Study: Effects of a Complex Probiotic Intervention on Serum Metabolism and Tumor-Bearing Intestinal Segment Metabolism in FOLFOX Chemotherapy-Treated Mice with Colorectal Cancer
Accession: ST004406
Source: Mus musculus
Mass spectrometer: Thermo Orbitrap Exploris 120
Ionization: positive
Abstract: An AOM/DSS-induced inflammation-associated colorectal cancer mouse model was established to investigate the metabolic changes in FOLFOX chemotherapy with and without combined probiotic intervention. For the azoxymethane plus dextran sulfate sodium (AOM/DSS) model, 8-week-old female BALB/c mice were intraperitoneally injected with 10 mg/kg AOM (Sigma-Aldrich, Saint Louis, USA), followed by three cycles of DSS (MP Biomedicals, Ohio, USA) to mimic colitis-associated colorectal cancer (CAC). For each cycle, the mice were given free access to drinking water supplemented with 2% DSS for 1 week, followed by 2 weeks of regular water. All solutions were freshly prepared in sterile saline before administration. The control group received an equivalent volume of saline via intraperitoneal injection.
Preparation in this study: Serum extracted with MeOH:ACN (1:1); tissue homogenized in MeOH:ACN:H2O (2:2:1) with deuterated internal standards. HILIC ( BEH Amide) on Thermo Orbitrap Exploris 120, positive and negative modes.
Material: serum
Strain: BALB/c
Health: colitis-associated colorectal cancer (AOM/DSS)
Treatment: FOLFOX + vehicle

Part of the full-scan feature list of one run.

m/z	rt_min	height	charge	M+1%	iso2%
600.330	2.17	3.2e5	1	33	-
216.113	2.17	1.5e5	-	-	-
199.087	2.17	1.3e5	-	-	-
790.491	2.17	8.5e4	2	69	-
360.275	2.18	2.9e6	1	21	-
160.133	2.18	1.8e6	1	8	-
333.171	2.18	3.1e5	-	-	-
316.145	2.18	2.8e5	-	-	-
274.201	2.18	2.7e5	-	-	-
426.285	2.18	2.4e5	-	-	-
508.340	2.18	2.3e5	-	-	-
224.038	2.18	1.7e5	-	-	-
189.113	2.18	1.6e5	-	-	-
284.186	2.18	9.2e4	-	-	-
190.107	2.18	8.5e4	-	-	-
609.364	2.19	2.0e6	1	38	-
358.259	2.19	1.9e6	1	21	-
631.346	2.19	3.6e5	-	-	-
158.154	2.19	3.5e5	-	-	-
426.321	2.19	3.0e5	-	-	-
550.291	2.19	2.5e5	-	-	-
760.462	2.19	1.8e5	2	84	-
203.022	2.19	1.4e5	-	-	-
247.013	2.19	8.4e4	-	-	-
259.115	2.19	8.1e4	-	-	-
534.318	2.20	9.8e5	1	27	-
538.351	2.20	6.6e5	1	28	-
99.092	2.20	2.4e5	-	-	-
199.064	2.20	2.1e5	-	-	-
372.274	2.20	2.1e5	1	40	-
265.118	2.20	2.0e5	-	-	-
738.950	2.20	1.5e5	2	55	-
342.227	2.20	8.3e4	-	-	-
498.319	2.21	8.1e5	-	-	-
139.048	2.21	2.0e5	-	-	-
237.149	2.21	9.8e4	-	-	-
270.113	2.23	1.2e6	1	16	-
576.330	2.23	5.0e5	1	30	-
185.071	2.23	4.3e5	-	-	-
202.098	2.23	4.0e5	-	-	-
376.143	2.23	2.7e5	-	-	-
134.118	2.23	1.7e5	-	-	-
356.243	2.23	1.6e5	-	-	-
782.475	2.23	1.6e5	1	34	-
198.113	2.23	1.1e5	-	-	-
204.077	2.23	9.4e4	-	-	-
146.027	2.24	1.1e6	-	-	-
180.102	2.24	7.0e5	-	-	-
70.029	2.24	5.0e5	-	-	-
112.059	2.24	4.2e5	-	-	-
205.097	2.24	3.6e5	-	-	-
578.346	2.24	2.2e5	-	-	-
129.102	2.24	1.9e5	-	-	-
126.074	2.24	9.9e4	-	-	-
330.228	2.25	1.1e6	1	18	-
318.210	2.25	2.7e5	-	-	-
255.080	2.25	1.3e5	-	-	-
542.338	2.25	1.3e5	3	101	-
510.320	2.25	9.1e4	-	-	-
131.082	2.26	6.3e5	-	-	-
81.045	2.26	4.3e5	-	-	-
130.098	2.26	3.1e5	-	-	-
538.387	2.26	2.4e5	-	-	-
87.055	2.26	2.4e5	-	-	-
528.281	2.26	1.5e5	-	-	-
527.661	2.26	1.5e5	3	73	-
458.348	2.26	1.2e5	-	-	-
436.197	2.26	9.6e4	-	-	-
170.129	2.26	8.7e4	-	-	-
195.113	2.26	8.2e4	-	-	-
282.049	2.27	2.5e6	1	10	6
220.137	2.27	2.4e6	1	11	-
266.075	2.27	2.4e6	1	10	-
194.037	2.27	8.3e5	-	-	-
203.110	2.27	7.5e5	-	-	-
97.040	2.27	6.1e5	-	-	-
509.160	2.27	4.9e5	1	16	-
316.194	2.27	4.8e5	-	-	-
172.097	2.27	4.3e5	-	-	-
526.388	2.27	4.1e5	-	-	-
552.330	2.27	3.8e5	1	26	-
211.063	2.27	3.4e5	-	-	-
196.034	2.27	3.0e5	-	-	-
267.059	2.27	2.8e5	-	-	-
557.012	2.27	1.6e5	3	55	-
206.118	2.27	1.5e5	-	-	-
114.128	2.27	1.4e5	-	-	-
272.186	2.27	1.3e5	-	-	-
134.027	2.27	1.2e5	-	-	-
357.152	2.27	1.2e5	-	-	-
782.977	2.27	1.1e5	-	-	-
571.687	2.27	1.0e5	3	82	-
283.033	2.27	9.7e4	-	-	-
174.149	2.27	8.5e4	-	-	-
256.097	2.27	8.3e4	-	-	-
402.285	2.28	2.1e6	1	22	-
400.270	2.28	9.4e5	1	23	-
474.225	2.28	7.9e5	-	-	-
144.066	2.28	5.3e5	-	-	-
102.066	2.28	3.0e5	-	-	-
120.056	2.28	1.7e5	-	-	-
804.488	2.28	1.2e5	2	82	-
332.243	2.30	2.6e6	1	18	-
274.144	2.30	2.3e6	1	18	-
152.071	2.30	3.4e5	-	-	-
150.078	2.30	3.3e5	-	-	-
158.118	2.30	9.2e4	-	-	-
498.356	2.31	7.1e5	-	-	-
175.063	2.31	3.2e5	-	-	-
328.212	2.31	2.2e5	-	-	-
153.063	2.31	1.7e5	-	-	-
285.131	2.32	4.4e5	-	-	-
359.229	2.32	3.8e5	-	-	-
294.170	2.32	3.1e5	-	-	-
301.105	2.32	1.2e5	-	-	-
295.107	2.32	8.7e4	-	-	-
108.056	2.33	3.3e6	-	-	-
169.061	2.33	4.2e5	-	-	-
398.254	2.33	3.5e5	-	-	-
258.108	2.33	3.3e5	-	-	-
87.092	2.33	3.0e5	-	-	-
236.165	2.33	2.6e5	-	-	-
845.675	2.33	2.1e5	-	-	-
225.062	2.33	1.2e5	-	-	-
119.064	2.33	1.1e5	-	-	-
151.087	2.35	1.8e5	-	-	-
216.077	2.35	1.2e5	-	-	-
164.082	2.35	1.1e5	-	-	-
177.102	2.36	2.0e6	1	11	-
129.102	2.36	4.4e5	-	-	-
250.038	2.36	3.3e5	-	-	-
292.949	2.36	3.2e5	-	-	-
276.975	2.36	2.6e5	-	-	-
254.994	2.36	1.9e5	-	-	-
398.192	2.36	1.6e5	-	-	-
280.049	2.36	1.6e5	-	-	-
108.048	2.36	1.5e5	-	-	-
308.923	2.36	1.3e5	-	-	-
88.087	2.36	1.0e5	-	-	-
148.039	2.36	8.7e4	-	-	-
316.212	2.37	5.2e5	1	19	-
258.170	2.37	4.3e5	1	12	-
365.135	2.37	3.1e5	-	-	-
176.082	2.37	2.2e5	-	-	-
139.098	2.37	1.5e5	-	-	-
285.004	2.37	8.3e4	-	-	-
130.098	2.38	4.4e5	-	-	-
448.210	2.38	4.3e5	-	-	-
260.053	2.38	4.0e5	-	-	-
402.285	2.38	3.2e5	1	23	-
263.139	2.38	1.4e5	-	-	-
112.087	2.38	1.2e5	-	-	-
376.143	2.38	1.0e5	-	-	-
244.079	2.39	8.0e5	1	10	-
434.200	2.39	3.7e5	1	28	-
99.092	2.39	2.6e5	-	-	-
258.113	2.39	2.5e5	-	-	-
248.103	2.39	1.7e5	-	-	-
478.197	2.39	1.2e5	-	-	-
232.118	2.39	1.0e5	-	-	-
290.178	2.41	6.0e5	-	-	-
332.243	2.41	2.1e5	-	-	-
254.100	2.41	1.7e5	-	-	-
404.301	2.41	1.2e5	-	-	-
222.098	2.41	9.0e4	-	-	-
175.087	2.42	2.1e6	1	12	-
172.063	2.42	1.0e6	-	-	-
188.092	2.42	5.6e5	-	-	-
210.074	2.42	5.3e5	-	-	-
191.095	2.42	3.4e5	-	-	-
154.061	2.42	3.3e5	-	-	-
155.060	2.42	2.6e5	-	-	-
204.087	2.42	2.3e5	-	-	-
176.147	2.42	1.7e5	-	-	-
245.099	2.42	1.4e5	-	-	-
172.087	2.42	1.4e5	-	-	-
174.068	2.42	1.3e5	-	-	-
111.059	2.42	1.2e5	-	-	-
104.992	2.42	1.2e5	-	-	-
85.029	2.42	1.2e5	-	-	-
146.060	2.42	1.1e5	-	-	-
226.048	2.42	9.9e4	-	-	-
156.068	2.42	9.5e4	-	-	-
155.129	2.42	9.3e4	-	-	-
192.113	2.43	2.0e6	1	11	-
83.060	2.43	8.2e5	-	-	-
112.059	2.43	5.8e5	1	9	-
388.215	2.43	3.6e5	1	18	-
330.228	2.43	3.0e5	1	23	-
326.146	2.43	2.7e5	-	-	-
144.113	2.43	2.5e5	-	-	-
345.135	2.43	2.1e5	-	-	-
214.107	2.43	2.0e5	-	-	-
100.112	2.43	1.8e5	-	-	-
187.097	2.43	1.6e5	-	-	-
268.152	2.43	1.4e5	-	-	-
270.074	2.43	8.3e4	-	-	-
146.118	2.44	5.0e5	-	-	-
238.093	2.44	2.5e5	-	-	-
665.244	2.44	2.0e5	-	-	-
224.113	2.44	1.9e5	-	-	-
262.068	2.44	1.2e5	-	-	-
275.106	2.44	1.1e5	-	-	-
297.088	2.44	1.0e5	-	-	-
111.051	2.44	8.5e4	-	-	-
319.165	2.45	1.3e6	-	-	-
263.103	2.45	5.3e5	-	-	-
467.159	2.45	4.5e5	-	-	-
288.253	2.45	3.3e5	-	-	-
285.085	2.45	3.1e5	-	-	-
184.073	2.45	2.4e5	-	-	-
263.176	2.45	1.8e5	-	-	-
160.097	2.45	1.7e5	-	-	-
259.069	2.45	1.4e5	-	-	-
276.049	2.45	1.3e5	-	-	-
252.084	2.45	1.1e5	-	-	-
185.092	2.45	1.1e5	-	-	-
260.076	2.45	9.7e4	-	-	-
94.065	2.45	8.6e4	-	-	-
361.274	2.46	3.1e6	1	24	-
621.304	2.46	3.0e6	1	31	-
603.293	2.46	1.4e6	1	31	-
638.330	2.46	1.3e6	-	-	-
70.065	2.46	1.2e6	1	7	-
347.150	2.46	1.1e6	1	22	-
643.286	2.46	7.8e5	-	-	-
110.071	2.46	6.6e5	-	-	-
266.139	2.46	5.0e5	-	-	-
386.200	2.46	3.9e5	1	22	-
166.086	2.46	2.9e5	-	-	-
262.018	2.46	1.9e5	-	-	-
240.036	2.46	1.7e5	-	-	-
444.296	2.46	1.3e5	-	-	-
199.108	2.46	1.1e5	-	-	-
118.123	2.46	9.5e4	-	-	-
408.181	2.46	8.7e4	-	-	-
304.212	2.48	2.8e6	1	16	-
539.249	2.48	7.5e5	1	31	-
372.238	2.48	6.4e5	-	-	-
301.212	2.48	5.3e5	-	-	-
90.091	2.48	4.5e5	-	-	-
204.123	2.48	3.7e5	-	-	-
190.107	2.48	2.7e5	-	-	-
276.108	2.48	1.8e5	-	-	-
326.218	2.48	1.8e5	-	-	-
144.102	2.48	1.6e5	-	-	-
298.090	2.48	1.4e5	-	-	-
170.129	2.48	1.4e5	-	-	-
226.105	2.48	1.2e5	-	-	-
162.055	2.48	1.2e5	-	-	-
187.048	2.48	1.2e5	-	-	-
244.097	2.48	1.2e5	-	-	-
314.064	2.48	8.7e4	-	-	-
260.128	2.49	2.5e6	1	17	-
431.098	2.49	2.6e5	-	-	-
114.091	2.49	2.5e5	-	-	-
136.062	2.49	2.0e5	-	-	-
280.093	2.49	1.1e5	-	-	-
82.053	2.49	1.1e5	-	-	-
204.066	2.49	9.9e4	-	-	-
337.274	2.50	6.2e5	-	-	-
200.071	2.50	2.6e5	-	-	-
322.960	2.50	2.0e5	-	-	-
306.986	2.50	1.6e5	-	-	-
152.079	2.50	1.5e5	-	-	-
493.281	2.50	1.0e5	-	-	-
120.102	2.50	9.3e4	-	-	-
146.980	2.50	8.8e4	-	-	-
300.181	2.51	7.8e5	-	-	-
144.982	2.51	2.0e5	-	-	-
570.283	2.51	8.4e4	-	-	-
132.102	2.53	2.1e6	1	6	-
227.086	2.53	2.1e6	-	-	-
243.060	2.53	1.7e6	1	5	-
282.191	2.53	3.6e5	-	-	-
182.092	2.53	2.4e5	-	-	-
376.092	2.53	1.6e5	-	-	-
462.213	2.53	1.6e5	-	-	-
360.238	2.53	1.6e5	-	-	-
166.061	2.53	1.5e5	-	-	-
386.239	2.53	1.3e5	-	-	-
141.139	2.53	1.3e5	-	-	-
384.184	2.53	1.1e5	-	-	-
226.082	2.53	9.5e4	-	-	-
280.163	2.53	8.8e4	-	-	-
563.336	2.54	3.0e6	-	-	-
643.286	2.54	2.5e6	1	30	-
659.258	2.54	1.5e6	-	-	-
361.274	2.54	1.3e6	-	-	-
191.085	2.54	1.2e6	1	10	-
258.113	2.54	8.7e5	1	18	-
113.071	2.54	8.5e5	1	7	-
129.066	2.54	5.2e5	-	-	-
645.301	2.54	3.5e5	-	-	-
98.071	2.54	2.9e5	-	-	-
315.134	2.54	2.0e5	-	-	-
72.081	2.54	1.9e5	-	-	-
130.050	2.54	1.4e5	-	-	-
188.082	2.54	1.3e5	-	-	-
139.062	2.54	1.2e5	-	-	-
142.086	2.54	1.1e5	-	-	-
198.113	2.54	1.1e5	-	-	-
105.066	2.54	9.1e4	-	-	-
471.177	2.54	8.2e4	-	-	-
583.325	2.55	3.7e6	-	-	-
601.335	2.55	2.5e6	-	-	-
238.165	2.55	1.3e6	1	11	-
244.154	2.55	9.2e5	1	14	-
89.035	2.55	8.6e5	-	-	-
376.269	2.55	8.5e5	-	-	-
360.184	2.55	6.4e5	1	21	-
122.081	2.55	4.4e5	-	-	-
256.097	2.55	4.4e5	1	19	-
246.134	2.55	2.5e5	-	-	-
237.098	2.55	2.4e5	-	-	-
127.050	2.55	1.7e5	-	-	-
241.105	2.55	1.6e5	-	-	-
193.097	2.55	1.5e5	-	-	-
282.145	2.55	1.5e5	-	-	-
168.077	2.55	1.0e5	-	-	-
180.978	2.55	9.5e4	-	-	-
207.076	2.55	8.6e4	-	-	-
268.129	2.55	8.2e4	-	-	-
74.071	2.56	2.2e6	-	-	-
86.096	2.56	6.2e5	-	-	-
217.097	2.56	6.1e5	1	14	-
127.098	2.56	4.0e5	-	-	-
165.066	2.56	3.1e5	-	-	-
89.071	2.56	2.8e5	-	-	-
218.092	2.56	2.5e5	-	-	-
205.061	2.56	2.2e5	-	-	-
84.081	2.56	1.8e5	-	-	-
231.091	2.56	1.2e5	-	-	-
382.166	2.56	1.1e5	-	-	-
158.118	2.57	2.0e6	-	-	-
194.139	2.57	1.4e6	-	-	-
220.108	2.57	1.3e6	1	12	-
192.102	2.57	1.2e6	-	-	-
191.081	2.57	1.1e6	1	11	-
203.082	2.57	4.5e5	-	-	-
107.049	2.57	3.6e5	-	-	-
364.065	2.57	2.9e5	-	-	-
562.324	2.57	2.8e5	-	-	-
260.053	2.57	2.7e5	-	-	-
114.055	2.57	2.3e5	-	-	-
375.098	2.57	1.9e5	-	-	-
172.097	2.57	1.8e5	-	-	-
144.138	2.57	1.7e5	-	-	-
112.062	2.57	1.6e5	-	-	-
156.077	2.57	1.5e5	-	-	-
202.107	2.57	8.8e4	-	-	-
402.098	2.57	8.5e4	-	-	-
579.293	2.58	2.3e6	1	32	-
597.304	2.58	1.6e6	1	29	-
345.087	2.58	1.5e6	1	19	-
103.054	2.58	7.3e5	-	-	-
619.286	2.58	6.6e5	-	-	-
277.089	2.58	6.4e5	-	-	-
318.059	2.58	6.2e5	-	-	-
175.119	2.58	5.4e5	-	-	-
149.060	2.58	5.4e5	-	-	-
131.049	2.58	4.0e5	-	-	-
302.064	2.58	4.0e5	-	-	-
210.050	2.58	3.8e5	-	-	-
302.085	2.58	3.2e5	-	-	-
484.363	2.58	3.0e5	-	-	-
391.094	2.58	2.7e5	-	-	-
635.259	2.58	2.6e5	-	-	-
267.097	2.58	2.5e5	-	-	-
245.060	2.58	2.4e5	-	-	-
248.077	2.58	2.3e5	-	-	-
147.113	2.58	2.3e5	-	-	-
358.207	2.58	2.2e5	-	-	-
282.027	2.58	2.2e5	-	-	-
286.090	2.58	1.9e5	-	-	-
286.036	2.58	1.9e5	-	-	-
111.017	2.58	1.7e5	-	-	-
176.071	2.58	1.7e5	-	-	-
347.054	2.58	1.7e5	-	-	-
233.063	2.58	1.5e5	-	-	-
226.024	2.58	1.4e5	-	-	-
118.065	2.58	1.4e5	-	-	-
359.124	2.58	1.4e5	-	-	-
173.081	2.58	1.4e5	-	-	-
91.054	2.58	1.3e5	-	-	-
190.087	2.58	1.2e5	-	-	-
420.090	2.58	8.5e4	-	-	-
369.112	2.60	7.6e5	1	22	-
264.054	2.60	5.4e5	-	-	-
148.114	2.60	4.2e5	-	-	-
573.303	2.60	4.1e5	-	-	-
534.191	2.60	2.9e5	-	-	-
518.214	2.60	1.9e5	-	-	-
546.283	2.60	1.5e5	-	-	-
171.113	2.60	1.3e5	-	-	-
387.084	2.60	9.4e4	-	-	-
289.011	2.60	9.2e4	-	-	-
243.183	2.61	2.8e6	-	-	-
270.202	2.61	2.7e6	1	11	-
246.112	2.61	1.8e6	1	14	-
